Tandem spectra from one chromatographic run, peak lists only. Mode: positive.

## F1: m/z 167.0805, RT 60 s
strong (>30%): 53.0273 60.9934 89.0192
medium (5-30%): 65.0108 63.0101 80.0337 113.0142 66.0212 54.0218 88.0103

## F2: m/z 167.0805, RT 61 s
strong (>30%): 53.0270 54.0238 81.0289
medium (5-30%): 63.0100 94.0423 65.0228 62.0023 52.0043 51.0122 92.0303

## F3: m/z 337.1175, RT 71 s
strong (>30%): 65.0305
medium (5-30%): 130.0492 77.0283 66.0339 79.0440 144.0624 93.0222 121.0130
weak (<5%): 91.0438

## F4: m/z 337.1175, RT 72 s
strong (>30%): 65.0312
medium (5-30%): 77.0286 121.0129 130.0489 103.0456 144.0626 143.0545 131.0528 93.0224 66.0350

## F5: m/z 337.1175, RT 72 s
strong (>30%): 65.0285
medium (5-30%): 130.0455 77.0267 131.0507 121.0076 66.0306 103.0375 144.0569 55.0456 117.0382

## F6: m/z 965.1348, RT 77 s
strong (>30%): 325.8634 346.9641 482.9434 382.9066 347.9679
medium (5-30%): 290.9258 425.8957 330.9467 537.8548 331.9431

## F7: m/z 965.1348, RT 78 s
strong (>30%): 325.8659 346.9657 382.9109 482.9463 537.8587 347.9704
medium (5-30%): 425.9006 330.9519 331.9468 483.9471

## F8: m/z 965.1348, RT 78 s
strong (>30%): 346.9669 325.8687 482.9525 290.9320 382.9111 347.9717
medium (5-30%): 330.9550 425.9051 537.8613 331.9484

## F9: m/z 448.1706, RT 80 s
strong (>30%): 136.9872
medium (5-30%): 74.0404 81.0122 56.0338 108.9994 58.0489 137.9904 55.0029
weak (<5%): 86.0363

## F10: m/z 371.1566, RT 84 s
strong (>30%): 182.0364 154.0372 115.0255 176.0213 81.0488 55.0021 81.0244 153.0277 56.0454 165.0281

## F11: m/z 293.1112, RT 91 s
strong (>30%): 55.0024 81.0111 53.0243
medium (5-30%): 58.0488 115.0215 117.0221 77.0143 56.0333 106.9843 193.0356

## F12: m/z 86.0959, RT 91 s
strong (>30%): 55.9172 57.9189

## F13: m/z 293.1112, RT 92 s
strong (>30%): 53.0237 55.0028 81.0103 56.0331 77.0182
medium (5-30%): 80.0256 237.0116 91.0279 83.0490 79.0292

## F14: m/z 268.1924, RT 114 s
strong (>30%): 167.0519 168.0612 118.0512 91.0446 107.0474 166.0435 65.0291 77.0299 80.0395
medium (5-30%): 117.0420

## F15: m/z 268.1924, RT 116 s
strong (>30%): 167.0515 77.0292 118.0505 168.0567 91.0433 80.0392 66.0362 65.0287 140.0338 166.0456

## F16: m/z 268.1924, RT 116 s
strong (>30%): 167.0550 91.0434 118.0499 77.0303 168.0584 80.0418 107.0476
medium (5-30%): 115.0414 53.0320 128.0458

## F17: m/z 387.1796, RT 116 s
strong (>30%): 105.0585 77.0295 79.0452
medium (5-30%): 103.0429
weak (<5%): 80.0493 106.0595 65.0314

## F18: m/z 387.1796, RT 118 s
strong (>30%): 105.0583 77.0299 79.0453
medium (5-30%): 103.0415 91.0436 106.0621
weak (<5%): 93.0585

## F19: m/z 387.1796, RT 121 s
strong (>30%): 105.0574 77.0291 79.0452
medium (5-30%): 103.0417 106.0611 91.0432 51.0165
weak (<5%): 80.0472

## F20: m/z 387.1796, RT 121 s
strong (>30%): 105.0581 77.0295 79.0451
medium (5-30%): 103.0420 91.0438 106.0602

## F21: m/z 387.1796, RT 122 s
strong (>30%): 105.0586 77.0299 79.0457
medium (5-30%): 103.0441 106.0620 91.0448 70.0568
weak (<5%): 55.0116 55.0491

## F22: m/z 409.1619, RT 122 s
strong (>30%): 81.0245 55.0474 105.0598 154.0463 141.0542 94.0507 177.0028
medium (5-30%): 178.0409 60.0420 213.0212

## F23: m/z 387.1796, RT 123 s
strong (>30%): 105.0572 77.0296 79.0443
medium (5-30%): 103.0413 106.0601 70.0566 91.0429 99.0327 57.0632 73.0188

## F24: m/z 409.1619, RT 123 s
strong (>30%): 145.0571 118.0542 187.0189 93.0581 167.0560 55.0130 163.1046 86.0507 105.0550 57.0625

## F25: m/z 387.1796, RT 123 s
strong (>30%): 105.0578 79.0450 77.0299
medium (5-30%): 103.0425 91.0433 104.0456
weak (<5%): 99.0309 106.0621 57.0619 51.0170

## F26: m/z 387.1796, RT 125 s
strong (>30%): 105.0585 77.0300 79.0459
medium (5-30%): 103.0424 70.0577 80.0478 91.0445
weak (<5%): 106.0613 65.0311

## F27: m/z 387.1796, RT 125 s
strong (>30%): 105.0589 79.0450 77.0290
medium (5-30%): 103.0429 55.0112 106.0615 91.0452 51.0169 194.0712 57.0270

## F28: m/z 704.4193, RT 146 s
strong (>30%): 391.2212 478.2498 215.0631 128.0304 432.2422 460.2414 479.2454 345.2107 448.2367 430.2244

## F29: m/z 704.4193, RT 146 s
strong (>30%): 391.2208 354.1221 345.2086 128.0298 241.1161 374.2141 478.2479 110.0179 392.2184 154.0750

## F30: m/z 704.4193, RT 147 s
strong (>30%): 98.0551 211.0710 460.2299 298.1001 211.0573 241.1217 304.1842 149.0642 391.2250 448.2323

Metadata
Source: Antarctic bacteria
Mass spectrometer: Agilent QTOF
This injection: treatment: lipopolysaccharide (LPS); medium: M2
Study: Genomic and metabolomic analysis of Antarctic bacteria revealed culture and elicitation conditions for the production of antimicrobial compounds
